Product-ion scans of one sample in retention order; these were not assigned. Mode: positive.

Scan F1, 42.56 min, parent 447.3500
<peaks>
83.078 <3%>
85.108 <16%>
99.086 <14%>
132.150 <22%>
133.104 <14%>
141.087 <66%>
149.106 <5%>
163.174 <3%>
165.164 <3%>
167.047 <4%>
265.293 <4%>
289.137 <97%>
291.251 <3%>
305.312 <3%>
307.215 <58%>
315.391 <21%>
317.056 <3%>
321.379 <8%>
335.397 <5%>
343.166 <4%>
348.262 <3%>
349.433 <4%>
359.342 <4%>
363.425 <5%>
367.449 <3%>
371.410 <3%>
373.362 <5%>
377.385 <6%>
387.289 <6%>
391.333 <15%>
411.410 <7%>
412.402 <3%>
418.492 <3%>
429.455 <100%>
430.312 <15%>
431.220 <60%>
</peaks>

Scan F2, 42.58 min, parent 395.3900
<peaks>
83.079 <3%>
95.079 <7%>
109.131 <10%>
111.136 <8%>
121.064 <3%>
123.038 <11%>
125.168 <7%>
135.038 <3%>
137.145 <7%>
139.094 <4%>
149.117 <14%>
151.100 <8%>
153.117 <6%>
163.119 <3%>
165.132 <6%>
167.154 <4%>
177.118 <7%>
179.179 <3%>
191.195 <28%>
193.174 <3%>
205.230 <5%>
209.142 <3%>
233.244 <8%>
267.235 <3%>
289.308 <3%>
319.319 <7%>
321.372 <4%>
335.266 <5%>
337.415 <14%>
339.165 <21%>
349.385 <3%>
359.351 <48%>
363.372 <56%>
376.775 <8%>
377.413 <100%>
378.350 <7%>
</peaks>

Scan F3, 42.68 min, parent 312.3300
<peaks>
152.202 <7%>
166.164 <4%>
171.065 <4%>
213.195 <5%>
226.267 <4%>
228.237 <7%>
248.240 <4%>
253.271 <7%>
254.281 <10%>
266.299 <7%>
268.102 <4%>
269.145 <6%>
275.770 <12%>
294.275 <100%>
295.294 <36%>
298.211 <7%>
</peaks>

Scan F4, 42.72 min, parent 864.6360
<peaks>
227.168 <75%>
255.192 <100%>
255.933 <2%>
463.252 <17%>
487.388 <3%>
509.248 <40%>
515.424 <4%>
679.688 <2%>
805.606 <3%>
830.775 <3%>
846.656 <9%>
847.714 <25%>
</peaks>

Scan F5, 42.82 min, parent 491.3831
<peaks>
123.101 <5%>
137.118 <2%>
151.183 <3%>
179.212 <2%>
193.114 <3%>
205.163 <3%>
253.190 <2%>
271.202 <3%>
305.185 <3%>
349.346 <3%>
373.432 <2%>
375.388 <3%>
377.448 <4%>
391.415 <3%>
401.333 <3%>
403.318 <3%>
405.934 <3%>
415.342 <3%>
417.362 <9%>
419.484 <2%>
431.417 <21%>
433.427 <12%>
434.472 <12%>
435.477 <5%>
444.980 <2%>
445.692 <3%>
447.457 <4%>
455.480 <12%>
456.385 <2%>
459.433 <7%>
463.428 <8%>
472.841 <8%>
473.508 <100%>
474.384 <9%>
482.385 <3%>
482.994 <2%>
</peaks>

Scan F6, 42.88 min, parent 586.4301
<peaks>
309.274 <6%>
340.396 <7%>
341.384 <10%>
342.358 <6%>
374.359 <8%>
395.308 <6%>
418.326 <6%>
447.531 <5%>
452.549 <6%>
455.362 <8%>
471.490 <6%>
472.780 <17%>
473.546 <14%>
474.533 <10%>
489.493 <6%>
501.322 <7%>
502.406 <10%>
506.324 <11%>
508.931 <8%>
512.330 <8%>
513.414 <6%>
526.415 <13%>
527.376 <6%>
528.394 <14%>
530.426 <17%>
533.505 <6%>
540.629 <6%>
542.422 <9%>
543.796 <8%>
544.587 <8%>
550.383 <13%>
551.522 <12%>
554.729 <10%>
567.840 <10%>
568.528 <100%>
569.494 <91%>
</peaks>

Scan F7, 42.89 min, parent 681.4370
<peaks>
146.981 <4%>
184.073 <100%>
185.076 <10%>
203.801 <2%>
207.074 <2%>
213.169 <2%>
323.257 <2%>
363.171 <13%>
382.168 <2%>
447.791 <2%>
556.468 <40%>
557.471 <30%>
</peaks>

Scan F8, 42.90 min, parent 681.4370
<peaks>
184.048 <33%>
185.030 <6%>
363.251 <7%>
369.131 <6%>
381.438 <4%>
385.434 <7%>
419.356 <8%>
423.072 <5%>
453.445 <5%>
475.582 <11%>
479.458 <5%>
495.519 <6%>
535.660 <10%>
547.637 <6%>
551.546 <6%>
556.541 <100%>
557.543 <70%>
561.477 <7%>
565.517 <5%>
569.575 <19%>
573.099 <5%>
583.111 <6%>
605.469 <5%>
607.410 <14%>
621.016 <14%>
621.678 <15%>
622.632 <10%>
623.581 <24%>
624.628 <13%>
625.527 <14%>
635.152 <7%>
649.468 <11%>
662.621 <21%>
663.690 <71%>
664.653 <25%>
672.123 <6%>
</peaks>

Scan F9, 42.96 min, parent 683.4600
<peaks>
91.002 <5%>
132.138 <7%>
139.073 <6%>
154.121 <7%>
184.073 <19%>
195.097 <6%>
200.214 <5%>
213.870 <5%>
217.088 <6%>
221.083 <8%>
227.198 <7%>
264.267 <16%>
265.915 <6%>
271.090 <5%>
302.316 <6%>
314.340 <48%>
341.015 <15%>
355.068 <10%>
359.029 <17%>
370.403 <100%>
408.738 <5%>
429.089 <10%>
442.910 <6%>
445.083 <6%>
539.149 <6%>
552.606 <73%>
558.479 <8%>
563.536 <8%>
632.255 <6%>
644.526 <6%>
</peaks>

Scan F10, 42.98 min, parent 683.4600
<peaks>
264.295 <12%>
281.158 <11%>
314.388 <31%>
370.451 <73%>
371.402 <13%>
399.470 <13%>
503.701 <12%>
507.351 <10%>
551.509 <10%>
552.689 <54%>
553.413 <9%>
558.621 <23%>
559.721 <12%>
563.510 <33%>
580.548 <9%>
584.638 <11%>
585.533 <22%>
589.585 <9%>
594.598 <9%>
595.448 <12%>
599.634 <11%>
606.795 <10%>
609.514 <11%>
621.617 <11%>
623.537 <40%>
624.464 <37%>
625.753 <35%>
627.467 <13%>
638.776 <10%>
639.514 <9%>
647.639 <9%>
651.654 <18%>
652.646 <9%>
664.592 <36%>
665.507 <100%>
666.489 <45%>
</peaks>

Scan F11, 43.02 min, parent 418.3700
<peaks>
121.053 <10%>
123.107 <13%>
149.124 <44%>
341.320 <12%>
358.274 <11%>
360.353 <16%>
362.423 <14%>
376.463 <19%>
382.444 <10%>
383.291 <19%>
401.327 <100%>
402.410 <13%>
</peaks>

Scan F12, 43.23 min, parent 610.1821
<peaks>
149.044 <17%>
167.055 <4%>
221.084 <26%>
225.042 <3%>
239.094 <16%>
266.999 <3%>
281.050 <14%>
285.009 <27%>
299.061 <21%>
344.976 <4%>
355.069 <100%>
400.984 <11%>
415.035 <10%>
418.994 <7%>
</peaks>

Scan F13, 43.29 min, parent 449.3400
<peaks>
109.064 <6%>
123.087 <7%>
137.047 <4%>
140.872 <3%>
142.174 <3%>
151.156 <6%>
165.093 <5%>
167.164 <3%>
205.206 <2%>
235.195 <2%>
281.249 <2%>
289.159 <3%>
290.167 <3%>
291.209 <3%>
307.303 <3%>
308.301 <3%>
309.223 <7%>
335.348 <3%>
337.246 <2%>
347.406 <2%>
349.258 <3%>
365.381 <2%>
375.392 <3%>
389.310 <5%>
391.414 <19%>
392.434 <2%>
393.367 <7%>
403.404 <3%>
405.437 <4%>
407.490 <2%>
413.502 <9%>
414.331 <2%>
431.452 <100%>
432.360 <8%>
433.244 <3%>
</peaks>

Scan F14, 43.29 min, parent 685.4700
<peaks>
147.064 <5%>
149.045 <51%>
150.043 <6%>
167.055 <8%>
184.073 <23%>
221.084 <41%>
222.084 <14%>
223.063 <7%>
224.064 <4%>
225.042 <42%>
226.042 <17%>
239.094 <24%>
240.094 <13%>
281.051 <11%>
282.052 <7%>
285.009 <28%>
286.009 <15%>
299.060 <18%>
300.063 <13%>
341.017 <53%>
342.017 <48%>
355.069 <45%>
356.069 <51%>
359.027 <100%>
360.028 <100%>
400.984 <9%>
401.984 <12%>
418.992 <5%>
419.995 <12%>
429.086 <12%>
430.089 <27%>
476.000 <6%>
502.460 <7%>
544.444 <6%>
587.465 <5%>
626.443 <5%>
</peaks>

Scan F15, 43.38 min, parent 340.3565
<peaks>
95.065 <3%>
97.094 <5%>
102.110 <6%>
113.110 <3%>
123.156 <3%>
135.149 <3%>
151.131 <2%>
248.245 <6%>
265.236 <4%>
266.311 <9%>
280.235 <9%>
282.321 <7%>
283.273 <100%>
284.272 <5%>
294.358 <4%>
295.341 <3%>
298.321 <4%>
304.292 <10%>
305.293 <8%>
308.341 <3%>
322.285 <50%>
323.263 <15%>
325.118 <5%>
</peaks>

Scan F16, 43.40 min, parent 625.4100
<peaks>
201.103 <4%>
231.043 <2%>
251.068 <12%>
341.128 <9%>
387.208 <10%>
411.351 <7%>
503.505 <7%>
513.343 <5%>
515.394 <33%>
517.422 <42%>
523.550 <2%>
533.406 <45%>
567.420 <3%>
568.446 <6%>
569.401 <32%>
607.457 <100%>
608.453 <6%>
</peaks>

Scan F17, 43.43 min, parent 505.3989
<peaks>
183.161 <2%>
193.201 <2%>
211.038 <2%>
221.194 <3%>
223.128 <2%>
235.176 <2%>
265.291 <2%>
283.007 <4%>
333.315 <2%>
335.409 <3%>
377.425 <3%>
387.413 <2%>
391.441 <3%>
401.361 <2%>
407.292 <11%>
415.768 <2%>
417.405 <10%>
445.503 <15%>
447.414 <8%>
449.390 <6%>
459.483 <9%>
462.912 <3%>
469.558 <8%>
473.455 <3%>
487.473 <100%>
488.440 <12%>
496.956 <4%>
</peaks>

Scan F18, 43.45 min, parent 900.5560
<peaks>
281.322 <20%>
287.035 <8%>
309.321 <44%>
483.432 <9%>
493.427 <9%>
565.942 <10%>
576.526 <14%>
585.598 <12%>
612.616 <10%>
625.821 <9%>
640.610 <11%>
668.761 <12%>
699.574 <8%>
714.357 <12%>
715.897 <100%>
745.548 <9%>
750.989 <9%>
751.695 <10%>
764.654 <9%>
769.677 <15%>
784.745 <16%>
813.767 <31%>
816.891 <15%>
819.653 <9%>
827.687 <11%>
840.806 <11%>
841.715 <15%>
842.820 <15%>
851.774 <10%>
864.513 <29%>
865.939 <13%>
868.881 <21%>
875.153 <9%>
882.569 <87%>
883.614 <55%>
884.434 <16%>
</peaks>

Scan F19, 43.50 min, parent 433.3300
<peaks>
85.113 <33%>
99.124 <14%>
118.100 <3%>
127.081 <46%>
141.074 <58%>
149.035 <26%>
179.132 <3%>
209.015 <3%>
273.967 <2%>
275.119 <100%>
289.120 <96%>
293.185 <17%>
307.214 <21%>
314.386 <3%>
315.338 <9%>
318.991 <4%>
320.964 <21%>
322.967 <13%>
345.289 <2%>
349.377 <4%>
375.374 <6%>
377.413 <3%>
414.420 <3%>
415.403 <33%>
416.410 <7%>
</peaks>

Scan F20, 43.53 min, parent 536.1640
<peaks>
147.065 <3%>
149.045 <50%>
167.055 <13%>
221.084 <10%>
223.063 <10%>
225.042 <4%>
239.094 <6%>
281.050 <60%>
299.061 <100%>
326.965 <5%>
341.017 <8%>
344.976 <21%>
355.069 <3%>
359.028 <16%>
415.036 <44%>
503.107 <3%>
</peaks>

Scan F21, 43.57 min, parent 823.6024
<peaks>
283.305 <8%>
284.189 <15%>
340.378 <58%>
366.407 <2%>
402.263 <16%>
422.442 <4%>
567.468 <8%>
583.520 <5%>
623.598 <100%>
624.517 <2%>
649.715 <3%>
705.670 <20%>
723.659 <17%>
805.674 <4%>
</peaks>

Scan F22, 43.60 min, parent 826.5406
<peaks>
184.056 <18%>
340.348 <5%>
341.350 <9%>
342.347 <8%>
404.365 <2%>
512.412 <4%>
542.333 <3%>
559.587 <3%>
624.750 <4%>
625.654 <11%>
626.610 <19%>
627.716 <8%>
641.766 <14%>
652.589 <3%>
684.603 <3%>
688.505 <3%>
697.803 <3%>
701.657 <2%>
706.680 <3%>
708.718 <3%>
725.688 <5%>
726.826 <6%>
739.641 <17%>
741.701 <5%>
750.874 <5%>
766.695 <4%>
767.698 <15%>
770.316 <2%>
771.641 <3%>
783.564 <3%>
790.759 <5%>
791.686 <5%>
792.766 <16%>
794.765 <3%>
808.667 <100%>
809.609 <5%>
</peaks>

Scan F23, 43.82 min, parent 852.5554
<peaks>
283.352 <5%>
287.067 <32%>
513.479 <3%>
516.474 <4%>
556.557 <3%>
568.390 <5%>
570.490 <4%>
579.525 <4%>
588.686 <4%>
597.600 <6%>
644.217 <4%>
650.340 <4%>
658.376 <5%>
667.736 <9%>
669.657 <4%>
696.693 <4%>
697.644 <6%>
698.505 <3%>
712.899 <4%>
724.698 <4%>
751.941 <6%>
765.582 <100%>
766.728 <7%>
767.712 <10%>
772.422 <4%>
775.520 <6%>
776.584 <5%>
792.785 <9%>
793.584 <19%>
794.726 <10%>
816.726 <5%>
817.843 <7%>
818.825 <12%>
820.806 <5%>
834.776 <75%>
835.873 <8%>
</peaks>

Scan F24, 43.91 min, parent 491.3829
<peaks>
109.136 <2%>
123.070 <7%>
137.047 <2%>
151.075 <3%>
153.125 <3%>
165.165 <4%>
191.213 <3%>
205.155 <2%>
219.231 <2%>
221.179 <3%>
271.311 <3%>
333.273 <2%>
349.384 <2%>
359.405 <2%>
361.381 <3%>
375.436 <3%>
378.821 <3%>
391.349 <3%>
403.348 <4%>
405.438 <2%>
417.436 <6%>
431.328 <24%>
432.372 <4%>
433.449 <8%>
434.530 <7%>
435.393 <3%>
445.465 <5%>
447.472 <4%>
455.485 <13%>
459.513 <10%>
461.716 <2%>
472.538 <7%>
473.498 <100%>
474.405 <7%>
482.230 <2%>
483.140 <5%>
</peaks>

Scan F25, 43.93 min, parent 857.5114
<peaks>
265.055 <2%>
283.007 <100%>
575.588 <44%>
597.583 <54%>
598.209 <2%>
615.562 <8%>
839.830 <3%>
</peaks>

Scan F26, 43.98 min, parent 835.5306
<peaks>
110.045 <4%>
140.035 <4%>
146.981 <8%>
157.038 <4%>
184.073 <100%>
185.077 <8%>
207.997 <17%>
241.745 <4%>
355.068 <8%>
356.069 <6%>
357.068 <6%>
459.300 <4%>
474.327 <4%>
475.212 <11%>
479.186 <16%>
519.679 <4%>
545.448 <4%>
567.436 <6%>
582.172 <4%>
652.496 <34%>
748.491 <56%>
816.323 <4%>
</peaks>

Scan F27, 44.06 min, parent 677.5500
<peaks>
124.999 <3%>
184.073 <100%>
185.076 <28%>
186.077 <13%>
</peaks>

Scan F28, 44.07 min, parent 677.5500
<peaks>
184.070 <100%>
185.072 <33%>
186.071 <13%>
555.458 <2%>
621.442 <3%>
659.646 <16%>
</peaks>

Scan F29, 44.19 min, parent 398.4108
<peaks>
199.177 <4%>
255.293 <2%>
285.291 <2%>
298.373 <3%>
299.168 <25%>
338.396 <8%>
342.426 <14%>
352.438 <14%>
353.425 <8%>
356.408 <6%>
362.384 <3%>
363.357 <6%>
366.381 <15%>
368.349 <16%>
380.407 <100%>
381.389 <48%>
</peaks>

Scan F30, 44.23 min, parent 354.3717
<peaks>
103.051 <16%>
123.059 <4%>
151.186 <3%>
154.101 <4%>
167.107 <3%>
175.145 <11%>
183.126 <3%>
211.205 <3%>
213.240 <3%>
223.184 <7%>
240.265 <3%>
250.293 <4%>
252.271 <5%>
264.971 <3%>
266.951 <27%>
268.191 <6%>
270.276 <5%>
277.177 <3%>
284.301 <90%>
285.156 <5%>
286.348 <10%>
294.338 <7%>
296.352 <27%>
298.274 <4%>
307.340 <3%>
308.353 <15%>
310.387 <13%>
312.307 <43%>
313.124 <4%>
318.387 <15%>
319.348 <6%>
322.309 <9%>
324.373 <3%>
326.354 <4%>
336.296 <100%>
337.292 <33%>
</peaks>

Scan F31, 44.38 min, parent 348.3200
<peaks>
86.118 <5%>
97.111 <10%>
110.073 <4%>
113.093 <7%>
123.059 <7%>
135.087 <4%>
138.154 <10%>
151.187 <13%>
155.055 <11%>
164.083 <4%>
167.109 <6%>
169.053 <7%>
179.172 <10%>
181.217 <4%>
185.175 <7%>
196.210 <3%>
205.260 <5%>
220.258 <5%>
223.247 <4%>
227.280 <4%>
231.167 <5%>
242.263 <3%>
249.267 <6%>
257.167 <5%>
263.055 <6%>
264.327 <7%>
285.174 <5%>
289.287 <5%>
294.198 <4%>
306.051 <10%>
312.373 <5%>
313.221 <22%>
316.309 <5%>
321.213 <6%>
330.293 <100%>
331.266 <67%>
</peaks>

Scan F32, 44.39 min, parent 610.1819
<peaks>
147.065 <2%>
149.044 <46%>
167.055 <13%>
184.073 <2%>
221.084 <53%>
225.042 <8%>
239.094 <31%>
266.998 <14%>
268.977 <4%>
281.050 <28%>
285.009 <100%>
299.061 <48%>
326.965 <4%>
339.037 <3%>
341.017 <2%>
344.975 <16%>
355.069 <99%>
359.028 <3%>
373.080 <3%>
400.984 <26%>
415.036 <9%>
418.994 <17%>
</peaks>

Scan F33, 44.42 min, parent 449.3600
<peaks>
85.094 <14%>
86.062 <8%>
99.115 <9%>
109.133 <6%>
123.083 <14%>
137.055 <5%>
141.058 <29%>
142.165 <26%>
143.038 <5%>
149.092 <4%>
151.102 <8%>
165.151 <8%>
179.140 <5%>
191.202 <4%>
193.192 <5%>
289.261 <9%>
290.205 <23%>
291.138 <25%>
307.253 <10%>
308.214 <25%>
309.225 <38%>
323.291 <3%>
333.354 <3%>
361.421 <3%>
375.408 <3%>
389.369 <7%>
391.448 <24%>
393.371 <6%>
403.438 <4%>
407.383 <6%>
413.456 <12%>
417.455 <8%>
430.776 <11%>
431.462 <100%>
432.230 <10%>
433.243 <5%>
</peaks>

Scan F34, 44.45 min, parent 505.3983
<peaks>
123.063 <2%>
155.093 <3%>
161.059 <2%>
169.158 <2%>
193.084 <5%>
195.182 <2%>
196.127 <3%>
205.199 <2%>
225.259 <3%>
281.131 <7%>
282.217 <5%>
299.305 <3%>
333.362 <2%>
361.436 <3%>
377.350 <4%>
393.378 <4%>
407.306 <4%>
417.327 <9%>
429.443 <2%>
431.443 <4%>
432.466 <7%>
433.359 <4%>
435.420 <3%>
448.502 <9%>
449.426 <15%>
450.435 <2%>
459.482 <4%>
469.677 <7%>
473.466 <7%>
478.184 <4%>
487.464 <100%>
488.443 <15%>
497.127 <9%>
</peaks>

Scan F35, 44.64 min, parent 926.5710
<peaks>
287.150 <26%>
367.307 <14%>
439.466 <14%>
524.556 <11%>
565.306 <12%>
567.379 <14%>
601.722 <12%>
607.586 <16%>
625.597 <19%>
659.813 <15%>
663.566 <13%>
666.709 <59%>
727.822 <14%>
741.678 <20%>
758.580 <11%>
759.865 <16%>
776.699 <45%>
777.627 <33%>
779.764 <15%>
782.798 <20%>
790.088 <11%>
794.743 <17%>
809.683 <11%>
839.833 <28%>
841.718 <24%>
842.702 <15%>
864.481 <12%>
866.833 <12%>
867.446 <11%>
868.708 <10%>
873.557 <25%>
891.585 <10%>
894.671 <13%>
895.696 <12%>
908.642 <100%>
909.683 <20%>
</peaks>

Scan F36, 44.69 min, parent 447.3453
<peaks>
85.110 <33%>
99.094 <26%>
141.143 <100%>
149.015 <7%>
167.120 <4%>
289.140 <100%>
307.232 <93%>
429.463 <3%>
</peaks>

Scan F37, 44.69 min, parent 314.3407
<peaks>
296.326 <100%>
</peaks>

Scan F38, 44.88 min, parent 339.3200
<peaks>
95.130 <24%>
100.118 <24%>
121.121 <17%>
126.146 <4%>
142.056 <6%>
151.129 <10%>
153.157 <4%>
163.200 <4%>
207.184 <5%>
209.177 <5%>
210.223 <5%>
213.221 <4%>
251.180 <4%>
265.275 <52%>
268.304 <21%>
269.300 <5%>
277.298 <4%>
279.263 <11%>
280.332 <19%>
283.323 <8%>
285.290 <5%>
293.109 <7%>
303.291 <36%>
309.184 <5%>
321.364 <100%>
</peaks>

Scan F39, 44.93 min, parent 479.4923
<peaks>
140.072 <100%>
210.207 <4%>
308.343 <21%>
309.373 <9%>
405.463 <16%>
406.415 <2%>
419.473 <5%>
421.379 <5%>
422.473 <4%>
423.338 <8%>
433.449 <38%>
434.294 <5%>
443.260 <4%>
447.496 <6%>
449.471 <5%>
460.439 <6%>
461.483 <54%>
462.418 <9%>
</peaks>

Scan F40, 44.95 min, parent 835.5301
<peaks>
95.085 <3%>
106.939 <3%>
135.954 <2%>
146.981 <4%>
149.046 <3%>
184.073 <100%>
185.077 <10%>
196.808 <2%>
207.998 <4%>
221.082 <4%>
232.002 <3%>
282.049 <2%>
285.009 <3%>
299.059 <5%>
326.182 <2%>
355.067 <4%>
356.073 <5%>
357.066 <4%>
391.709 <2%>
418.033 <3%>
450.009 <3%>
450.801 <3%>
567.437 <4%>
601.301 <2%>
650.518 <8%>
652.589 <6%>
748.495 <17%>
759.137 <2%>
</peaks>

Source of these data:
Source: Homo sapiens
Mass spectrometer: LTQ Orbitrap Velos
Study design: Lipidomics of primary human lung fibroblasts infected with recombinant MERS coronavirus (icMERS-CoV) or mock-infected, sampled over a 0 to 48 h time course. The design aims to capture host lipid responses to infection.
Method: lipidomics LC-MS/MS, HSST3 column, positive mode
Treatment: mock infection (control)
Time: 48 h
Material: primary lung fibroblasts
Data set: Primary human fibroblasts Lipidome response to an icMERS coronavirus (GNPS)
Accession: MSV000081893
